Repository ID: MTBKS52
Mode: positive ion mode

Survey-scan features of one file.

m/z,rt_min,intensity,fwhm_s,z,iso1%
102.015,8.75,1.1e1,7,-,-
158.003,8.77,4.1e1,18,-,-
139.990,8.77,2.2e1,8,-,-
186.953,8.82,3.8e1,7,-,-
186.958,8.83,5.1e1,10,-,-
102.018,8.84,2.3e1,5,-,-
258.869,8.84,1.1e1,8,-,-
111.986,8.85,2.4e1,13,-,-
111.523,8.87,1.4e1,3,-,-
241.877,8.87,1.1e1,5,-,-
275.191,8.89,5.6e1,4,-,-
128.954,8.90,5.0e1,40,-,-
158.003,8.90,3.6e1,21,-,-
111.525,8.92,1.4e1,5,-,-
182.984,8.94,1.9e1,3,-,-
111.521,8.95,1.7e1,5,-,-
130.009,8.95,1.7e1,5,-,-
112.966,8.95,1.5e1,6,-,-
115.970,8.96,1.4e1,4,-,-
241.874,8.99,1.5e1,7,-,-
169.982,9.00,1.3e1,5,-,-
159.962,9.00,1.1e1,2,-,-
141.960,9.01,3.6e1,7,-,-
154.989,9.02,1.5e1,3,-,-
186.956,9.03,4.5e1,10,-,-
112.522,9.03,1.3e1,4,-,-
110.021,9.04,3.5e1,45,-,-
102.020,9.07,1.2e1,6,-,-
149.019,9.07,1.2e1,4,-,-
425.109,9.08,6.8e1,4,-,-
369.150,9.08,5.8e1,8,-,-
111.521,9.08,1.4e1,4,-,-
355.088,9.09,1.4e1,3,-,-
171.989,9.09,1.3e1,4,-,-
115.970,9.11,1.9e1,7,-,-
119.056,9.11,1.4e1,5,-,-
796.267,9.12,6.4e1,6,-,-
486.072,9.12,4.8e1,5,-,-
281.093,9.12,5.7e1,5,-,-
488.225,9.12,4.3e1,8,-,-
141.963,9.12,3.8e1,9,-,-
321.023,9.12,2.2e1,4,-,-
323.030,9.12,2.1e1,7,-,-
390.161,9.12,1.8e1,5,-,-
791.309,9.13,6.0e1,3,1,37
281.088,9.13,5.5e1,8,-,-
486.065,9.13,4.9e1,8,-,-
475.227,9.13,4.2e1,3,-,-
111.989,9.13,2.2e1,9,-,-
186.954,9.14,3.7e1,4,-,-
487.077,9.14,3.4e1,9,-,-
827.215,9.14,2.9e1,4,-,-
489.073,9.14,2.9e1,8,-,-
826.184,9.14,2.8e1,7,-,-
471.226,9.14,1.9e1,4,-,-
127.040,9.14,1.5e1,4,-,-
425.115,9.15,6.0e1,6,1,28
419.201,9.15,5.9e1,6,1,24
184.983,9.15,1.3e1,6,-,-
111.523,9.15,1.3e1,5,-,-
143.037,9.16,1.2e1,4,-,-
130.012,9.17,2.0e1,6,-,-
288.275,9.18,2.7e1,6,-,-
241.878,9.21,1.5e1,9,-,-
112.521,9.21,1.3e1,3,-,-
130.967,9.22,5.1e1,5,-,-
102.019,9.22,1.2e1,5,-,-
130.011,9.23,2.0e1,8,-,-
171.994,9.23,1.2e1,4,-,-
277.174,9.24,2.2e1,4,-,-
111.986,9.25,2.3e1,6,-,-
128.955,9.26,5.2e1,22,-,-
169.979,9.27,1.4e1,9,-,-
186.957,9.28,4.3e1,20,-,-
105.070,9.28,1.1e1,3,-,-
112.964,9.28,1.2e1,8,-,-
159.962,9.28,1.2e1,5,-,-
115.970,9.29,1.9e1,8,-,-
112.021,9.32,5.0e1,12,-,-
159.967,9.32,1.4e1,9,-,-
111.985,9.33,1.9e1,7,-,-
145.933,9.34,1.2e1,6,-,-
102.015,9.34,1.2e1,5,-,-
113.965,9.35,5.2e1,7,-,-
158.003,9.36,3.4e1,5,-,-
110.019,9.39,2.7e1,3,-,-
275.188,9.39,1.6e1,5,-,-
130.009,9.41,2.2e1,10,-,-
111.526,9.42,1.3e1,8,-,-
141.966,9.43,3.7e1,3,-,-
115.967,9.46,2.1e1,16,-,-
154.986,9.46,2.1e1,6,-,-
241.881,9.46,1.5e1,3,-,-
128.952,9.47,4.1e1,4,-,-
111.520,9.48,1.5e1,3,-,-
139.993,9.49,2.3e1,14,-,-
100.512,9.50,2.3e1,27,-,-
143.961,9.51,1.4e1,9,-,-
316.271,9.52,1.9e1,4,-,-
141.961,9.54,3.8e1,6,-,-
